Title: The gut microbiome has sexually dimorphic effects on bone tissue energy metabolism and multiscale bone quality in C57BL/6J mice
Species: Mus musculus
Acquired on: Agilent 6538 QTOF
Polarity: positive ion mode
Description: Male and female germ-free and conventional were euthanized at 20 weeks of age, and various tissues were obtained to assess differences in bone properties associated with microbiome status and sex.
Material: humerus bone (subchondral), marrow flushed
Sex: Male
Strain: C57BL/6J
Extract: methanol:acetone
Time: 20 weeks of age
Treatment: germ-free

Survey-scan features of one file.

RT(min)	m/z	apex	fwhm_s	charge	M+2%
18.35	137.106	1.5e3	19	-	-
18.35	266.954	1.2e3	16	-	-
18.37	217.097	3.8e3	16	-	-
18.40	138.097	2.4e3	16	-	-
18.42	111.011	1.5e3	20	-	-
18.44	107.006	3.0e3	42	-	-
18.44	148.906	1.5e3	30	-	-
18.44	177.950	1.4e3	11	-	-
18.46	158.972	3.2e3	30	-	-
18.49	158.946	2.6e3	109	-	-
18.49	172.861	2.0e3	11	-	-
18.49	138.961	1.8e3	71	-	-
18.49	121.968	1.8e3	22	-	-
18.49	178.903	1.4e3	16	-	-
18.49	149.935	1.3e3	12	-	-
18.49	245.095	1.3e3	11	-	-
18.49	162.912	1.2e3	14	-	-
18.51	152.901	2.4e3	140	-	-
18.51	144.990	1.2e3	14	-	-
18.53	285.276	2.4e3	22	-	-
18.53	150.933	2.4e3	33	-	-
18.56	231.905	1.9e3	15	-	-
18.56	149.042	1.7e3	53	-	-
18.56	240.958	1.4e3	8	-	-
18.58	110.005	3.3e3	206	-	-
18.58	158.976	2.7e3	7	-	-
18.58	133.004	1.4e3	10	-	-
18.60	204.884	1.5e3	25	-	-
18.60	111.011	1.2e3	7	-	-
18.62	133.924	3.9e3	135	-	-
18.62	142.958	1.9e3	46	-	-
18.62	150.912	1.8e3	46	-	-
18.62	120.949	1.7e3	16	-	-
18.62	193.972	1.3e3	11	-	-
18.62	176.986	1.3e3	18	-	-
18.65	128.948	4.1e3	87	-	-
18.65	193.991	1.9e3	42	-	-
18.65	105.940	1.7e3	18	-	-
18.65	141.933	1.1e3	18	-	-
18.67	100.939	4.9e3	25	-	-
18.67	270.912	1.3e3	10	-	-
18.67	342.231	1.1e3	8	-	-
18.69	111.943	2.4e3	45	-	-
18.69	130.962	1.7e3	35	-	-
18.71	124.963	5.6e3	304	-	-
18.71	130.982	2.2e3	49	-	-
18.71	301.134	2.0e3	7	-	-
18.71	110.970	1.7e3	8	-	-
18.71	142.945	1.2e3	23	-	-
18.74	134.891	3.4e3	53	-	-
18.74	112.987	1.5e3	11	-	-
18.74	106.062	1.5e3	308	-	-
18.76	158.976	2.4e3	7	-	-
18.76	110.056	1.5e3	30	-	-
18.76	118.991	1.1e3	12	-	-
18.76	126.062	1.1e3	7	-	-
18.78	381.291	2.0e3	11	-	-
18.78	305.154	1.3e3	11	-	-
18.78	159.965	1.2e3	10	-	-
18.78	178.903	1.1e3	8	-	-
18.80	109.987	3.3e3	223	-	-
18.80	123.007	2.9e3	218	-	-
18.80	116.992	2.7e3	168	-	-
18.80	285.271	2.3e3	25	-	-
18.80	134.988	1.9e3	79	-	-
18.80	123.027	1.6e3	33	-	-
18.83	126.965	2.6e3	19	-	-
18.85	198.909	1.6e3	19	-	-
18.85	142.954	1.4e3	11	-	-
18.85	111.011	1.3e3	11	-	-
18.87	160.960	1.2e3	16	-	-
18.87	277.210	1.0e3	19	-	-
18.90	245.095	1.4e3	14	-	-
18.90	204.889	1.3e3	8	-	-
18.90	342.231	1.1e3	8	-	-
18.92	108.957	4.8e3	206	-	-
18.92	118.907	3.1e3	57	-	-
18.92	114.088	1.4e3	25	-	-
18.94	217.103	3.8e3	10	-	-
18.94	158.972	2.6e3	23	-	-
18.96	218.915	1.3e3	20	-	-
18.99	230.884	5.1e3	169	-	-
18.99	193.972	2.1e3	12	-	-
18.99	138.101	2.1e3	22	-	-
19.01	175.915	3.3e3	84	-	-
19.01	111.940	2.5e3	33	-	-
19.01	285.276	2.3e3	15	-	-
19.01	191.938	2.1e3	63	-	-
19.01	150.929	1.8e3	16	-	-
19.01	143.995	1.6e3	16	-	-
19.01	198.905	1.4e3	10	-	-
19.01	305.239	1.3e3	35	-	-
19.03	114.955	4.7e3	185	-	-
19.03	102.951	3.0e3	138	-	-
19.03	208.906	2.4e3	74	-	-
19.03	1221.975	2.3e3	275	-	-
19.03	270.912	1.7e3	95	-	-
19.03	120.949	1.6e3	30	-	-
19.03	121.968	1.6e3	29	-	-
19.03	105.011	1.4e3	23	-	-
19.05	115.975	4.0e3	183	-	-
19.05	1259.931	1.9e3	501	-	-
19.05	266.954	1.6e3	34	-	-
19.05	110.067	1.6e3	49	-	-
19.08	204.884	1.6e3	27	-	-
19.10	246.857	3.4e3	109	-	-
19.12	217.103	4.2e3	25	-	-
19.12	161.981	1.8e3	14	-	-
19.12	149.935	1.7e3	26	-	-
19.12	162.903	1.6e3	67	-	-
19.15	150.933	1.9e3	8	-	-
19.15	245.095	1.4e3	7	-	-
19.17	193.928	2.7e3	14	-	-
19.17	198.909	1.4e3	25	-	-
19.19	138.097	3.3e3	15	-	-
19.19	172.856	3.0e3	44	-	-
19.19	130.978	2.0e3	15	-	-
19.19	149.901	1.9e3	27	-	-
19.19	125.960	1.6e3	8	-	-
19.19	226.901	1.4e3	11	-	-
19.19	109.099	1.1e3	5	-	-
19.19	104.051	9.7e2	15	-	-
19.21	168.951	3.1e3	262	-	-
19.24	150.912	2.1e3	147	-	-
19.24	133.004	1.6e3	10	-	-
19.24	116.958	1.3e3	16	-	-
19.26	156.957	1.7e3	61	-	-
19.26	110.056	1.6e3	23	-	-
19.26	145.925	1.5e3	20	-	-
19.28	116.973	4.2e3	136	-	-
19.28	158.976	3.2e3	19	-	-
19.28	112.987	1.7e3	26	-	-
19.30	172.861	2.1e3	14	-	-
19.30	138.101	1.6e3	7	-	-
19.30	126.062	1.3e3	7	-	-
19.33	176.926	4.9e3	169	-	-
19.33	110.956	2.9e3	16	-	-
19.33	142.958	1.3e3	14	-	-
19.33	196.913	8.8e2	5	-	-
19.35	132.899	3.6e3	147	-	-
19.35	111.943	2.1e3	20	-	-
19.35	110.067	1.3e3	37	-	-
19.37	425.210	1.6e3	19	-	-
19.42	102.937	4.3e3	170	-	-
19.42	132.936	2.0e3	60	-	-
19.42	148.906	1.5e3	40	-	-
19.44	1559.910	1.3e3	234	-	-
19.46	193.991	2.0e3	54	-	-
19.46	295.188	1.3e3	16	-	-
19.49	142.974	3.4e3	159	-	-
19.49	226.901	1.6e3	20	-	-
19.51	138.097	2.2e3	11	-	-
19.51	231.905	1.5e3	11	-	-
19.55	172.856	2.0e3	31	-	-
19.55	204.884	1.2e3	10	-	-
19.58	285.276	2.5e3	56	-	-
19.58	126.961	2.1e3	49	-	-
19.58	146.077	1.6e3	19	-	-
19.60	134.887	2.2e3	7	-	-
19.60	1543.934	1.2e3	52	-	-
19.62	130.922	3.6e3	162	-	-
19.62	112.987	1.8e3	91	-	-
19.62	193.972	1.5e3	44	-	-
19.67	208.906	1.9e3	45	-	-
19.67	120.952	1.5e3	7	-	-
19.67	105.008	1.5e3	40	-	-
19.67	125.960	1.4e3	10	-	-
19.67	132.099	1.4e3	11	-	-
19.69	138.101	1.8e3	19	-	-
19.69	110.056	1.6e3	16	-	-
19.69	138.961	1.6e3	18	-	-
19.71	134.891	2.5e3	30	-	-
19.71	111.011	1.3e3	7	-	-
19.71	305.239	1.1e3	14	-	-
19.74	381.291	1.5e3	29	-	-
19.74	142.958	1.5e3	20	-	-
19.74	112.072	1.0e3	11	-	-
19.76	243.936	1.8e3	20	-	-
19.78	176.986	1.4e3	42	-	-
19.85	214.915	3.9e3	114	-	-
19.85	198.909	1.5e3	25	-	-
19.85	166.954	1.1e3	12	-	-
19.89	110.056	1.6e3	34	-	-
19.89	245.095	1.4e3	40	-	-
19.92	164.992	3.0e3	172	-	-
19.92	130.982	2.6e3	109	-	-
19.92	110.974	1.6e3	8	-	-
19.92	137.102	1.4e3	23	-	-
19.94	217.103	4.3e3	26	-	-
19.94	120.949	1.6e3	48	-	-
19.96	240.953	2.5e3	33	-	-
19.96	138.097	2.2e3	45	-	-
19.96	248.893	1.0e3	14	-	-
19.99	150.933	1.9e3	19	-	-
19.99	130.155	1.6e3	29	-	-
19.99	177.950	1.1e3	10	-	-
20.01	123.054	3.0e3	215	-	-
20.01	193.923	2.1e3	10	-	-
20.01	145.925	1.4e3	69	-	-
20.01	106.062	1.1e3	8	-	-
20.03	138.961	1.5e3	12	-	-
20.05	105.068	1.1e3	10	-	-
20.08	125.087	2.5e3	25	-	-
20.08	178.024	1.8e3	140	-	-
20.08	295.188	1.5e3	15	-	-
20.10	126.997	1.2e3	30	-	-
20.10	266.954	1.2e3	16	-	-
20.12	217.954	1.1e3	10	-	-
20.14	134.940	3.0e3	191	-	-
20.14	381.291	1.5e3	31	-	-
20.14	425.210	1.4e3	34	-	-
20.14	135.001	1.3e3	14	-	-
20.17	114.985	1.4e3	7	-	-
20.17	243.936	1.3e3	16	-	-
20.19	130.962	1.3e3	11	-	-
20.19	124.036	1.1e3	10	-	-
20.21	116.928	3.9e3	91	-	-
20.21	193.928	2.0e3	16	-	-
20.21	277.210	1.2e3	10	-	-
20.24	285.271	2.0e3	20	-	-
20.24	110.974	1.9e3	19	-	-
20.26	117.931	3.9e3	119	-	-
20.26	214.910	3.2e3	10	-	-
20.26	153.000	1.8e3	25	-	-
20.28	204.884	1.9e3	23	-	-
20.28	138.961	1.5e3	25	-	-
20.28	121.968	1.2e3	16	-	-
20.33	118.907	2.5e3	8	-	-
20.33	215.119	1.1e3	12	-	-
20.35	1243.958	2.4e3	277	-	-
20.35	126.062	1.4e3	19	-	-
20.35	123.027	1.0e3	10	-	-
20.37	231.900	1.5e3	10	-	-
20.39	120.964	6.0e3	18	-	-
20.39	195.909	3.3e3	177	-	-
20.39	301.134	2.3e3	52	-	-
20.39	1521.952	1.3e3	84	-	-
20.39	114.985	1.3e3	5	-	-
20.44	111.943	2.5e3	68	-	-
20.44	124.012	2.2e3	71	-	-
20.44	116.958	1.4e3	14	-	-
20.44	148.906	1.2e3	5	-	-
20.46	102.053	2.8e3	168	-	-
20.46	305.239	1.7e3	45	-	-
20.46	174.947	1.2e3	8	-	-
20.46	150.123	1.1e3	26	-	-
20.48	158.972	2.6e3	30	-	-
20.48	156.957	1.7e3	19	-	-
20.48	102.127	1.6e3	19	-	-
20.48	142.958	1.4e3	8	-	-
20.51	158.976	3.3e3	40	-	-
20.51	130.958	1.2e3	16	-	-
20.51	140.981	1.1e3	8	-	-
20.53	146.077	1.5e3	25	-	-
20.53	243.936	1.5e3	15	-	-
20.53	110.056	1.4e3	8	-	-
20.55	110.970	1.5e3	22	-	-
20.58	217.103	4.4e3	37	-	-
20.58	105.008	1.6e3	30	-	-
20.58	193.972	1.5e3	20	-	-
20.60	248.893	9.8e2	11	-	-
20.62	134.891	1.9e3	45	-	-
20.62	114.088	1.4e3	14	-	-
20.62	226.906	1.2e3	12	-	-
20.64	193.928	2.0e3	40	-	-
20.64	191.938	1.5e3	22	-	-
20.64	270.912	1.4e3	18	-	-
20.64	126.062	1.2e3	8	-	-
20.64	295.188	1.0e3	10	-	-
20.67	215.083	1.3e3	23	-	-
20.69	114.985	1.3e3	16	-	-
20.69	1543.930	1.2e3	41	-	-
20.73	231.905	1.5e3	11	-	-
20.73	142.945	1.2e3	16	-	-
20.76	126.957	2.0e3	10	-	-
20.76	160.982	1.9e3	52	-	-
20.76	305.154	1.5e3	20	-	-
20.76	259.125	9.6e2	12	-	-
20.78	149.901	2.0e3	52	-	-
20.78	149.042	1.9e3	117	-	-
20.78	111.965	1.4e3	8	-	-
20.78	138.961	1.2e3	19	-	-
20.78	239.234	1.1e3	11	-	-
20.78	208.906	9.8e2	26	-	-
20.80	285.271	2.6e3	18	-	-
20.80	193.923	1.8e3	33	-	-
20.80	176.986	1.8e3	48	-	-
20.80	105.068	1.2e3	12	-	-
20.80	248.893	9.8e2	7	-	-
20.83	114.951	3.8e3	12	-	-
20.83	138.097	1.8e3	25	-	-
20.83	110.056	1.8e3	49	-	-
20.85	240.958	1.2e3	10	-	-
20.87	217.097	4.5e3	16	-	-
20.87	150.929	1.6e3	45	-	-
20.87	143.995	1.5e3	8	-	-
20.89	120.968	4.8e3	29	-	-
20.89	133.908	1.4e3	49	-	-
20.89	108.077	1.2e3	16	-	-
20.92	120.964	4.6e3	29	-	-
20.92	1259.942	1.4e3	16	-	-
20.92	220.932	1.4e3	27	-	-
20.92	126.997	1.4e3	19	-	-
20.92	124.036	1.3e3	12	-	-
20.94	116.947	1.2e3	14	-	-
20.96	215.119	1.4e3	23	-	-
20.96	121.968	1.2e3	14	-	-
21.01	156.957	1.5e3	38	-	-
21.01	305.148	1.5e3	22	-	-
21.01	110.970	1.4e3	27	-	-
21.01	142.954	1.3e3	14	-	-
21.03	130.998	3.3e3	121	-	-
21.03	111.965	1.4e3	12	-	-
21.05	114.951	3.4e3	22	-	-
21.05	110.956	2.1e3	14	-	-
21.05	240.953	1.9e3	18	-	-
21.05	109.099	1.4e3	14	-	-
21.08	204.884	1.4e3	16	-	-
21.08	137.106	1.1e3	14	-	-
21.08	143.991	1.0e3	11	-	-
21.08	1559.923	9.2e2	18	-	-
21.10	217.103	4.2e3	18	-	-
21.10	297.164	1.5e3	41	-	-
21.10	120.078	1.3e3	48	-	-
21.12	175.915	2.1e3	12	-	-
21.12	130.155	1.8e3	26	-	-
21.12	193.972	1.5e3	31	-	-
21.12	111.940	1.4e3	12	-	-
21.12	441.294	8.6e2	8	-	-
21.17	153.000	1.4e3	27	-	-
21.17	134.887	1.1e3	11	-	-
21.19	215.119	1.5e3	20	-	-
21.19	231.905	1.1e3	5	-	-
21.21	130.982	2.5e3	19	-	-
21.21	134.988	2.2e3	57	-	-
21.21	239.234	1.5e3	30	-	-
21.21	291.187	1.2e3	25	-	-
21.23	425.210	1.8e3	64	-	-
21.23	149.905	1.5e3	15	-	-
21.23	114.088	1.4e3	31	-	-
21.23	1543.931	1.0e3	30	-	-
21.26	136.057	4.4e3	67	-	-
21.26	353.263	3.0e3	170	-	-
21.26	381.291	1.8e3	65	-	-
21.28	132.063	1.8e3	49	-	-
21.28	126.062	1.7e3	40	-	-
21.30	102.127	1.6e3	26	-	-
21.30	128.069	1.3e3	12	-	-
21.30	273.160	1.0e3	12	-	-
21.32	413.261	3.4e3	242	-	-
21.32	146.077	2.1e3	20	-	-
21.32	267.261	1.2e3	15	-	-
21.32	148.906	9.3e2	14	-	-
21.35	285.276	3.2e3	40	-	-
21.35	120.964	2.5e3	16	-	-
21.35	267.113	1.3e3	46	-	-
21.37	123.054	3.3e3	75	-	-
21.37	297.158	1.3e3	14	-	-
21.37	269.135	1.3e3	20	-	-
21.39	257.242	5.0e3	172	-	-
21.39	100.074	1.7e3	65	-	-
21.39	156.957	1.4e3	11	-	-
21.42	305.239	1.4e3	37	-	-
21.42	259.125	1.0e3	12	-	-
21.42	130.084	9.9e2	12	-	-
21.44	248.893	1.1e3	27	-	-
21.46	123.966	2.1e3	7	-	-
21.46	110.067	1.6e3	14	-	-
21.46	293.202	1.1e3	27	-	-
21.46	161.977	1.0e3	18	-	-
21.46	369.345	8.8e2	5	-	-
21.48	215.124	9.9e2	10	-	-
21.51	217.097	5.0e3	29	-	-
21.53	142.974	2.4e3	19	-	-
21.53	259.108	1.2e3	7	-	-
21.53	107.081	9.2e2	10	-	-
21.55	137.106	2.0e3	16	-	-
21.55	319.219	1.2e3	11	-	-
21.55	110.945	1.2e3	12	-	-
21.60	105.068	1.0e3	8	-	-
21.60	356.880	7.8e2	10	-	-
21.62	114.955	1.4e3	19	-	-
21.62	139.104	8.9e2	10	-	-
21.64	250.174	1.4e3	40	-	-
21.64	288.918	1.1e3	10	-	-
21.64	200.945	1.0e3	8	-	-
21.67	441.294	7.6e2	15	-	-
21.71	142.970	1.5e3	7	-	-
21.73	166.133	1.7e3	11	-	-
21.73	297.158	1.4e3	12	-	-
21.76	128.960	1.1e3	7	-	-
21.76	139.117	1.1e3	7	-	-
21.76	104.954	7.5e2	8	-	-
21.78	111.940	1.3e3	18	-	-
21.78	142.945	1.2e3	34	-	-
21.80	126.961	2.3e3	19	-	-
21.82	362.897	2.0e3	12	-	-
21.82	249.904	1.7e3	7	-	-
21.82	114.951	1.6e3	10	-	-
21.82	161.106	1.1e3	11	-	-
